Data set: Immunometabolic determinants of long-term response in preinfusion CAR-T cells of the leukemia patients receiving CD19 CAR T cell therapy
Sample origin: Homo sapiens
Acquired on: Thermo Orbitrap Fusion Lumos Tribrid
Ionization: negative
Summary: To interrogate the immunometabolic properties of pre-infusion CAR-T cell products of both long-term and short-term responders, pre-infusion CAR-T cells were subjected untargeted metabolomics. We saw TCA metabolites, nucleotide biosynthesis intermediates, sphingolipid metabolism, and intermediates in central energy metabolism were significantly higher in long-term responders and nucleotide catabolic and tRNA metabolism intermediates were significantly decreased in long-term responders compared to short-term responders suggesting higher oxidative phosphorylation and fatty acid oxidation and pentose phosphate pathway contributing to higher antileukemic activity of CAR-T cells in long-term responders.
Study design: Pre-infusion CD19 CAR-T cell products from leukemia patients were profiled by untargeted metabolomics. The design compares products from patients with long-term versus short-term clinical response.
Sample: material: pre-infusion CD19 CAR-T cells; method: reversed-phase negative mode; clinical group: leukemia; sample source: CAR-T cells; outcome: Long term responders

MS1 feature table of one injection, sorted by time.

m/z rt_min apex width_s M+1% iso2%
129.0388 2.42 1.4e5 3 12 -
201.6839 2.42 9.0e4 10 - -
125.8734 2.43 3.0e5 18 - -
174.9563 2.43 2.3e5 34 - -
202.0611 2.43 2.0e5 9 - -
198.9375 2.43 1.5e5 34 - -
233.9309 2.43 1.4e5 31 - -
129.9365 2.43 1.2e5 12 - -
118.9270 2.43 1.1e5 5 - -
215.9047 2.43 5.3e4 30 - -
205.9353 2.43 5.3e4 32 - -
157.8633 2.44 2.3e5 30 - -
236.9292 2.44 9.9e4 31 - -
187.8738 2.44 6.4e4 30 - -
202.4730 2.45 7.8e4 12 - -
229.8745 2.46 7.0e4 30 - -
118.9270 2.47 1.0e5 9 - -
285.9088 2.47 6.2e4 31 - -
352.8539 2.49 2.8e5 30 9 -
420.8414 2.49 1.4e5 30 - -
342.8251 2.49 5.7e4 30 - -
258.9159 2.51 5.0e4 31 - -
146.9388 2.52 3.7e5 34 - -
202.0457 2.53 6.4e4 11 - -
125.8733 2.55 3.0e5 6 - -
115.9209 2.55 1.8e5 7 - -
239.9031 2.55 1.2e5 30 - -
488.8286 2.55 5.2e4 28 - -
307.8562 2.56 1.7e5 31 4 -
202.4756 2.56 5.5e4 5 - -
252.9163 2.57 5.5e4 31 - -
375.8437 2.57 5.1e4 29 - -
129.9365 2.58 9.2e4 5 - -
202.0611 2.59 2.0e5 5 - -
257.9138 2.59 5.0e4 30 - -
118.9271 2.62 7.5e4 9 - -
146.9661 2.62 5.4e4 30 - -
255.9381 2.65 1.7e5 11 - -
257.9350 2.65 5.2e4 11 - -
189.0320 2.66 2.7e5 10 - -
202.1025 2.66 9.5e4 6 - -
179.0031 2.66 7.5e4 10 - -
222.9694 2.66 6.0e4 10 - -
210.9402 2.67 1.9e5 9 - -
249.9033 2.67 8.0e4 9 - -
202.4755 2.67 7.7e4 5 - -
282.8885 2.67 5.1e4 8 - -
202.0580 2.69 2.2e5 5 - -
219.0212 2.69 6.7e4 6 - -
281.0520 2.69 6.6e4 6 - -
396.9403 2.69 6.2e4 6 18 42
539.9662 2.69 5.7e4 7 - -
112.9993 2.70 2.1e5 3 - -
241.0032 2.70 1.2e5 8 - -
808.3128 2.70 9.7e4 6 - -
409.1119 2.70 7.6e4 6 15 -
261.9725 2.70 6.8e4 9 - -
421.0679 2.70 5.8e4 5 - -
318.9974 2.71 3.6e5 6 8 33
294.0123 2.71 2.2e5 6 - -
593.0226 2.71 9.7e4 5 23 -
403.0948 2.71 6.9e4 5 - -
333.9814 2.71 6.0e4 7 - -
295.0198 2.71 5.7e4 6 - -
292.0132 2.71 5.2e4 6 - -
203.9661 2.72 3.7e5 8 - -
287.0600 2.72 3.5e5 6 8 -
462.0235 2.72 3.4e5 6 28 -
239.9436 2.72 3.2e5 6 - -
331.9844 2.72 2.2e5 6 - -
471.9787 2.72 2.0e5 6 18 34
291.8918 2.72 1.9e5 8 12 -
260.9621 2.72 1.7e5 8 - -
295.0014 2.72 1.7e5 5 - -
119.0321 2.72 1.6e5 6 - -
281.0430 2.72 1.4e5 6 12 -
264.0717 2.72 1.4e5 5 - -
615.0046 2.72 1.4e5 6 53 13
241.9408 2.72 1.3e5 6 - -
309.0421 2.72 1.3e5 8 9 -
206.0214 2.72 1.1e5 9 - -
237.9719 2.72 1.1e5 11 - -
353.9664 2.72 1.1e5 7 - -
271.9327 2.72 1.1e5 9 - -
301.0111 2.72 1.0e5 5 - -
516.9762 2.72 1.0e5 5 19 -
363.9952 2.72 9.6e4 8 - -
228.9770 2.72 8.4e4 8 - -
303.0251 2.72 7.4e4 7 25 83
415.9667 2.72 7.3e4 8 18 -
266.9698 2.72 6.9e4 11 - -
279.8906 2.72 6.8e4 7 - -
243.9138 2.72 6.2e4 8 - -
212.9374 2.72 6.1e4 9 - -
272.9406 2.72 6.1e4 8 - -
143.0264 2.72 5.8e4 9 - -
153.8687 2.72 5.5e4 11 - -
441.9380 2.72 5.0e4 8 - -
121.0538 2.73 5.9e4 7 - -
202.0931 2.74 2.2e5 11 - -
412.9353 2.74 7.8e4 8 - -
176.9795 2.75 1.4e5 10 - -
202.0992 2.75 9.0e4 2 - -
291.9826 2.75 7.7e4 5 - -
204.9962 2.75 7.0e4 11 - -
263.9715 2.75 6.0e4 11 - -
382.8946 2.76 7.8e4 5 - -
261.0530 2.76 5.5e4 3 - -
211.0136 2.78 1.0e5 5 - -
255.8222 2.78 6.8e4 7 - -
257.8192 2.78 6.7e4 7 - -
202.0900 2.79 2.8e5 17 - -
118.9270 2.79 7.4e4 3 - -
261.9418 2.79 6.2e4 4 - -
202.0580 2.80 1.8e5 9 - -
201.6850 2.80 8.6e4 10 - -
195.8116 2.81 3.6e5 20 - -
117.9288 2.82 3.1e5 24 - -
243.0623 2.82 2.3e5 6 10 -
125.8733 2.82 2.0e5 3 - -
115.9209 2.82 1.5e5 25 - -
144.9236 2.82 1.2e5 45 13 -
100.9337 2.82 6.9e4 35 - -
202.4730 2.82 6.5e4 7 - -
132.9236 2.82 5.4e4 50 - -
163.8977 2.82 5.1e4 31 - -
217.8656 2.85 3.6e5 25 - -
125.8733 2.85 2.0e5 3 - -
227.8945 2.85 1.6e5 27 - -
197.9035 2.85 1.4e5 69 - -
233.9309 2.85 1.3e5 72 - -
118.9270 2.85 8.1e4 4 - -
146.9236 2.85 6.1e4 46 - -
201.6825 2.85 5.0e4 8 - -
420.8414 2.86 1.2e5 24 - -
114.9342 2.86 1.2e5 31 - -
111.0201 2.86 1.1e5 22 - -
202.0611 2.88 1.7e5 7 - -
192.9292 2.88 7.0e4 31 - -
209.8335 2.89 1.4e5 24 - -
261.8511 2.89 1.2e5 27 - -
173.9264 2.89 1.2e5 45 - -
241.8923 2.89 1.1e5 72 - -
129.9365 2.89 8.6e4 12 - -
118.9270 2.89 8.3e4 8 - -
179.9365 2.89 5.8e4 72 - -
111.0201 2.98 1.0e5 10 - -
320.0626 2.99 1.1e5 9 - -
128.0355 2.99 9.7e4 36 - -
302.0519 3.00 8.2e4 9 - -
352.8539 3.01 2.5e5 71 - -
236.9292 3.01 8.6e4 72 - -
127.8704 3.02 1.5e5 24 - -
123.9466 3.02 1.3e5 38 - -
159.8604 3.02 1.0e5 24 - -
129.9365 3.02 7.9e4 34 - -
202.0517 3.04 5.1e4 7 - -
157.8633 3.07 1.6e5 25 - -
121.0446 3.08 2.3e5 3 - -
202.0608 3.08 1.6e5 6 - -
135.9022 3.08 1.4e5 45 - -
239.9031 3.08 1.2e5 71 - -
231.9318 3.08 1.1e5 73 - -
276.0177 3.08 6.3e4 5 - -
202.4756 3.08 6.2e4 14 - -
164.9573 3.08 5.5e4 72 - -
101.9412 3.08 5.3e4 72 - -
219.8627 3.08 5.1e4 24 - -
125.8734 3.09 2.4e5 19 - -
130.0511 3.12 5.7e4 10 - -
121.0445 3.14 2.0e5 5 - -
202.0445 3.15 5.6e4 7 - -
118.9269 3.17 6.7e4 3 - -
142.0876 3.21 3.4e5 7 6 -
320.9711 3.21 3.2e5 7 - -
117.9288 3.21 2.7e5 5 - -
124.0769 3.21 1.8e5 3 8 -
244.0359 3.21 1.2e5 7 - -
115.9209 3.21 1.1e5 3 - -
380.9823 3.21 9.0e4 6 14 -
219.8456 3.21 7.1e4 71 - -
284.0543 3.21 7.0e4 7 - -
356.9247 3.21 6.3e4 7 - -
398.9874 3.21 6.2e4 8 - -
315.0055 3.21 6.1e4 5 - -
114.0926 3.21 6.0e4 6 - -
270.0299 3.21 5.2e4 7 - -
395.1439 3.21 3.4e5 5 17 -
346.9192 3.21 2.7e5 5 8 89
168.0669 3.21 1.8e5 6 13 -
373.1620 3.21 1.3e5 5 21 -
202.0963 3.21 1.1e5 9 - -
275.9733 3.21 1.1e5 7 9 35
131.0352 3.21 1.0e5 109 - -
462.0504 3.21 8.8e4 5 23 25
271.0550 3.21 7.8e4 7 - -
306.0363 3.21 7.5e4 6 - -
350.9131 3.21 7.3e4 5 - -
353.9898 3.21 6.8e4 8 - -
257.8194 3.21 5.4e4 9 - -
